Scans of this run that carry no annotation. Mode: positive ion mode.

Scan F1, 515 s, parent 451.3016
[95.0831 56; 119.0761 56; 174.9804 57; 184.0733 74; 203.1812 52; 243.2022 61; 277.2156 87; 339.1783 125; 415.3643 56; 449.2959 90; 451.3009 999]

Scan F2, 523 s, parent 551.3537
[129.0537 24; 147.1142 26; 307.2944 26; 493.2691 54; 494.2658 24; 495.2952 184; 549.3432 174; 551.3553 999]

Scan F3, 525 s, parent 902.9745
[119.0528 177; 133.0850 754; 145.0692 194; 147.0466 377; 159.1024 187; 163.0773 378; 177.1109 614; 184.0719 999; 188.1028 121; 189.0928 164; 207.1044 395; 251.1307 248; 283.1729 115; 305.9785 332]

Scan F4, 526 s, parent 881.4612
[89.0581 164; 119.0493 200; 133.0844 754; 144.0748 201; 145.0668 118; 147.0444 324; 159.1001 177; 163.0789 318; 177.1104 515; 184.0726 999; 189.0930 259; 207.1052 328; 251.1305 181; 305.9802 156]

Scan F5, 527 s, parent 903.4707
[119.0523 101; 133.0860 305; 147.0462 108; 163.0762 139; 167.0551 82; 177.1123 195; 184.0719 999; 185.0803 78; 207.1043 212; 208.1095 71; 221.1380 87; 251.1281 97; 305.9807 600; 306.9919 70]

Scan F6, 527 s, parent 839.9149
[89.0592 56; 119.0510 48; 133.0843 164; 144.0769 44; 147.0471 54; 163.0787 56; 166.0886 41; 177.1111 106; 184.0728 455; 185.0754 91; 207.1040 120; 221.1381 52; 251.1300 48; 839.9124 999]

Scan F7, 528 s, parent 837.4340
[133.0843 133; 147.0448 52; 163.0787 49; 177.1118 65; 184.0724 999; 185.0759 84; 207.1026 70; 236.2362 46]

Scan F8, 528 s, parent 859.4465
[89.0605 244; 115.0736 174; 119.0518 199; 133.0851 919; 147.0452 579; 159.1003 183; 163.0775 277; 177.1096 425; 184.0729 999; 189.0920 192; 207.1028 437; 221.1396 216; 262.0471 221; 283.1753 142]

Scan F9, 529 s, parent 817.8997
[133.0856 89; 184.0723 999; 185.0757 116; 207.1026 42; 817.8966 350]

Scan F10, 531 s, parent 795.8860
[184.0724 999; 185.0753 64; 795.8854 106]

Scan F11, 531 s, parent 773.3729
[119.0519 47; 133.0846 75; 147.0451 40; 177.1123 63; 184.0726 999; 185.0752 80; 207.1030 49; 773.3701 755]

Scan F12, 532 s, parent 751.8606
[133.0863 115; 147.0473 78; 177.1109 81; 184.0717 373; 203.1796 135; 207.1058 63; 269.2236 72; 294.3169 92; 307.2993 102; 361.2718 843; 362.2772 206; 392.2903 212; 611.5402 104; 751.8575 999]

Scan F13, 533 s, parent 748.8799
[119.0509 212; 133.0841 497; 147.0465 264; 163.0774 206; 167.0538 152; 177.1114 171; 184.0721 999; 207.1053 162; 251.1279 142; 299.0593 117; 307.2973 154; 361.2727 794; 387.2904 127; 392.2868 243]

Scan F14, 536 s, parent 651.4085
[121.0842 28; 133.0874 57; 147.0466 76; 163.0843 37; 177.1084 44; 184.0738 99; 207.1030 76; 239.0861 30; 299.0583 33; 593.3219 52; 595.3569 60; 649.2972 30; 649.3929 297; 651.4064 999]

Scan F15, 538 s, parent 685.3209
[133.0773 48; 161.1170 40; 177.1158 53; 184.0722 999; 225.0424 60; 239.0941 57; 685.3143 246]

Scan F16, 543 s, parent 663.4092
[191.1481 41; 251.1270 39; 607.3404 116; 663.4078 999]

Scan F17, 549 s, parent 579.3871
[149.1321 38; 282.2734 30; 393.1888 30; 409.1880 33; 411.1886 28; 449.3611 22; 465.2508 76; 467.2545 165; 468.2528 24; 468.2843 32; 577.2719 40; 577.3732 189; 577.4410 45; 579.3856 999]

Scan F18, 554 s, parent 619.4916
[290.9283 62; 331.9527 102; 339.2511 174; 351.9609 95; 393.9688 149; 413.9752 106; 415.9702 116; 455.9876 170; 475.9942 165; 477.9893 352; 540.0057 999; 541.0092 83; 558.0169 316; 619.4941 175]

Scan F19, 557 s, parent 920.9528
[89.0596 13; 119.0501 18; 133.0848 82; 144.0777 18; 147.0460 25; 163.0778 26; 166.0912 23; 177.1122 45; 188.1041 15; 189.0938 16; 207.1054 31; 221.1365 15; 251.1293 33; 920.9466 999]

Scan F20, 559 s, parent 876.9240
[89.0609 11; 119.0517 19; 133.0849 44; 144.0761 12; 147.0461 17; 159.0993 9; 163.0799 14; 166.0927 10; 177.1119 31; 184.0729 100; 189.0925 15; 207.1026 21; 251.1318 12; 876.9212 999]

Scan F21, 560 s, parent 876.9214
[89.0579 21; 119.0521 26; 133.0860 61; 144.0780 18; 147.0457 24; 159.1007 20; 163.0791 22; 166.0884 12; 177.1106 31; 184.0728 127; 189.0945 14; 207.1054 28; 251.1311 15; 876.9225 999]

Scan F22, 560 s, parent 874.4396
[89.0592 210; 119.0519 254; 133.0847 880; 144.0774 157; 145.0677 174; 147.0459 436; 159.1019 199; 163.0773 369; 167.0545 172; 177.1106 341; 184.0722 999; 189.0935 296; 207.1053 663; 251.1307 339]

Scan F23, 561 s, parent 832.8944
[119.0524 23; 133.0848 42; 184.0723 446; 207.1038 23; 832.8951 999]

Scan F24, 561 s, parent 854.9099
[89.0601 41; 119.0518 25; 133.0844 99; 144.0767 30; 147.0478 36; 163.0767 51; 177.1125 61; 184.0739 186; 185.0764 26; 189.0933 28; 207.1056 77; 239.0920 24; 299.0621 23; 854.9071 999]

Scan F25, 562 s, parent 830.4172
[89.0593 78; 119.0521 129; 133.0849 277; 146.9803 84; 147.0469 150; 159.1017 59; 163.0783 107; 177.1107 142; 184.0725 999; 189.0926 75; 207.1037 159; 251.1296 81; 299.0618 59; 647.5007 57]

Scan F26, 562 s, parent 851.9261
[119.0506 181; 133.0849 416; 147.0454 187; 163.0766 164; 167.0536 97; 175.0962 80; 177.1107 181; 184.0725 999; 189.0949 75; 207.1029 170; 225.0435 81; 251.1294 184; 299.0609 83; 305.9780 110]

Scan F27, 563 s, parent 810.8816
[184.0722 999; 185.0759 58; 810.8815 202]

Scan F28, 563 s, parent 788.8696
[184.0721 999; 185.0753 73; 788.8669 233]

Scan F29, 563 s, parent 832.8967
[133.0839 42; 184.0720 999; 832.8929 168]

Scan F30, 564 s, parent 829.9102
[89.0607 44; 119.0502 60; 133.0850 94; 146.9816 63; 147.0464 54; 177.1119 53; 184.0723 999; 185.0748 41; 207.1052 58; 251.1311 61]

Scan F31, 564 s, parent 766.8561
[119.0514 21; 133.0851 33; 147.0459 20; 184.0721 421; 185.0755 28; 207.1024 20; 341.3050 36; 625.5175 59; 626.5236 28; 627.5333 134; 628.5389 47; 766.8539 999]

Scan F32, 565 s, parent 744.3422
[119.0517 35; 133.0849 59; 147.0468 40; 163.0796 26; 167.0537 19; 184.0727 413; 185.0741 30; 207.1047 42; 313.2720 26; 385.2726 34; 600.5051 69; 601.5182 43; 603.5296 55; 744.3411 999]

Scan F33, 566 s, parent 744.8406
[89.0612 22; 119.0515 33; 133.0843 62; 147.0466 33; 163.0766 24; 167.0540 20; 184.0723 473; 185.0767 32; 207.1056 34; 385.2723 110; 600.4907 22; 603.5356 38; 604.5338 21; 744.8406 999]

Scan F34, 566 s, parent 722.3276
[119.0506 48; 133.0838 38; 147.0459 30; 163.0825 14; 167.0575 16; 177.1121 12; 184.0726 240; 185.0770 28; 189.0942 13; 207.1036 31; 225.0453 16; 239.0952 18; 251.1299 18; 722.3264 999]

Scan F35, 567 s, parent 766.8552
[184.0722 999; 185.0756 88; 203.1801 58; 330.2802 50; 339.2870 80; 341.3040 185; 342.3083 41; 625.5158 140; 626.5164 86; 627.5352 435; 628.5347 130; 766.8508 165]

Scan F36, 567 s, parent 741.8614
[119.0520 75; 133.0839 199; 147.0466 100; 184.0726 999; 189.0920 71; 203.1799 117; 207.1027 108; 239.0928 84; 313.2717 274; 314.2754 92; 599.5027 513; 600.5026 310; 601.5134 81; 603.5294 130]

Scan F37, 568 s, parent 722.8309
[89.0596 54; 133.0819 74; 147.0456 58; 163.0768 51; 167.0621 51; 177.1086 49; 184.0723 999; 185.0775 89; 189.0965 50; 337.2773 75; 429.0905 50; 542.4939 53; 720.5508 50; 722.8246 551]

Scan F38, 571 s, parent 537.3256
[253.0416 838; 254.0421 77; 271.0509 85; 281.2935 139; 282.2786 847; 283.2763 101; 299.3014 117; 309.1030 999; 310.1055 303; 365.1662 959; 366.1702 213; 383.1826 94; 421.2234 120; 499.2682 78]

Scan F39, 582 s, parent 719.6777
[133.0830 95; 144.0740 64; 177.1148 47; 184.0726 999; 185.0748 112; 188.1051 48; 221.1391 62; 239.2378 49; 299.0540 64; 575.4996 55; 576.5058 49; 577.5184 186; 578.5241 78; 719.6727 72]

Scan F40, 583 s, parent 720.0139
[89.0578 42; 133.0861 109; 177.1095 118; 184.0716 999; 185.0729 51; 221.1364 60; 575.4967 50; 576.5054 44; 577.5195 213; 578.5238 87; 720.0160 40]

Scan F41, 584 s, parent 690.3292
[89.0579 42; 117.0889 42; 133.0845 125; 144.0747 43; 177.1113 174; 184.0732 999; 185.0781 65; 188.1051 75; 221.1389 65; 239.0968 74; 299.0621 71; 690.3328 143]

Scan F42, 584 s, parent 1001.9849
[115.0732 31; 119.0491 29; 133.0837 191; 147.0474 60; 159.1057 29; 163.0747 47; 166.0881 29; 175.0985 33; 177.1126 102; 189.0975 38; 207.1063 92; 251.1328 48; 569.3100 30; 1001.9822 999]

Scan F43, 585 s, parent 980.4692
[89.0579 24; 119.0505 19; 133.0842 68; 145.0682 31; 147.0465 18; 159.1036 31; 163.0766 24; 166.0879 34; 177.1090 21; 184.0723 17; 189.0940 16; 207.1037 47; 221.1378 19; 980.4698 999]

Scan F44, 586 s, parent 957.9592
[119.0523 21; 133.0850 53; 144.0773 14; 145.0675 12; 147.0473 19; 163.0778 13; 166.0892 14; 177.1108 29; 184.0723 17; 189.0965 18; 207.1045 34; 221.1396 12; 251.1310 12; 957.9557 999]

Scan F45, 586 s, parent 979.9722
[119.0536 53; 133.0848 143; 145.0674 46; 147.0460 46; 163.0778 42; 166.0869 33; 167.0540 31; 177.1110 85; 184.0708 65; 188.1061 29; 189.0934 50; 207.1031 69; 251.1349 32; 979.9698 999]

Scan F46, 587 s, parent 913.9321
[89.0601 9; 119.0485 9; 133.0836 30; 144.0765 11; 145.0672 10; 147.0466 14; 163.0760 16; 166.0905 10; 177.1109 22; 189.0924 15; 207.1042 20; 210.1165 11; 911.4464 8; 913.9297 999]

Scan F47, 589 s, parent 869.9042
[119.0528 10; 133.0864 21; 144.0753 5; 147.0455 11; 159.0996 9; 163.0793 8; 166.0911 6; 177.1102 9; 207.1030 12; 251.1299 10; 869.9054 999]

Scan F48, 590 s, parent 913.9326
[119.0497 51; 133.0848 148; 147.0469 127; 159.1003 50; 163.0765 67; 177.1111 41; 207.1051 66; 251.1315 73; 283.0200 48; 284.0195 41; 305.9758 45; 825.8734 40; 826.8778 52; 913.9316 999]

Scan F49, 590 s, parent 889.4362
[89.0587 357; 119.0505 541; 133.0848 999; 147.0461 539; 159.1014 313; 163.0778 403; 177.1093 289; 189.0916 202; 207.1046 570; 239.0928 193; 251.1305 590; 341.3015 211; 627.5330 216; 628.5397 220]

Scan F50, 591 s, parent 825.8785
[119.0531 9; 133.0854 15; 147.0466 13; 163.0784 12; 167.0547 5; 177.1105 8; 184.0719 22; 189.0940 8; 207.1042 13; 239.0933 7; 251.1305 6; 825.8775 999]

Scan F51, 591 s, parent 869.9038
[89.0572 18; 119.0520 42; 133.0862 62; 147.0453 38; 163.0757 30; 167.0585 18; 177.1069 40; 184.0704 30; 207.1026 38; 225.0389 21; 251.1308 22; 355.0712 18; 782.8652 31; 869.9004 999]

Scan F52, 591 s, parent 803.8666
[89.0590 10; 119.0521 13; 133.0862 16; 146.9797 11; 147.0456 15; 163.0781 10; 177.1117 10; 184.0726 105; 207.1040 9; 239.0934 9; 251.1310 9; 621.4860 16; 745.4807 7; 803.8646 999]

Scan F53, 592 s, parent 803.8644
[119.0504 10; 133.0854 21; 146.9819 13; 147.0461 17; 163.0774 11; 167.0508 9; 177.1101 10; 184.0718 102; 207.1032 10; 251.1308 8; 621.4868 12; 745.4795 10; 746.4692 8; 803.8642 999]

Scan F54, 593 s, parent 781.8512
[184.0723 999; 185.0757 41; 781.8501 599]

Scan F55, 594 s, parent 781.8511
[184.0722 999; 185.0751 48; 781.8518 233]

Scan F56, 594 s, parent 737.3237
[119.0500 20; 120.0540 14; 133.0848 37; 145.0651 14; 147.0476 23; 163.0770 26; 177.1115 18; 184.0717 70; 185.0729 19; 189.0919 18; 207.1021 34; 239.0929 22; 599.5038 13; 737.3224 999]

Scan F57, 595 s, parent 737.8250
[119.0517 62; 133.0878 28; 147.0469 63; 164.0021 48; 167.0548 36; 184.0727 144; 185.0790 27; 207.1022 49; 239.0935 32; 299.0581 39; 313.2730 25; 577.5054 34; 599.5118 31; 737.8229 999]

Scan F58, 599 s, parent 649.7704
[252.2680 101; 264.2671 999; 265.2663 131; 282.2808 188; 283.2850 56; 368.3899 52]

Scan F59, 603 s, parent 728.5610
[125.0036 51; 184.0728 999; 185.0699 48; 337.2713 391; 338.2799 93; 339.2871 114; 392.2885 86]

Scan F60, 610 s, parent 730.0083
[133.0849 51; 177.1125 71; 184.0718 999; 185.0726 41; 264.2739 78; 337.2695 293; 339.2772 44; 392.2925 91; 613.3375 42; 730.0106 122]

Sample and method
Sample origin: Homo sapiens
Mass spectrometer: maXis
Study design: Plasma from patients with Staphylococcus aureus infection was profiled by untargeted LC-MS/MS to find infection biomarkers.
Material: plasma
Dataset: S aureus infection biomarkers
Keywords: GNPS, Metabolomics, plasma, human
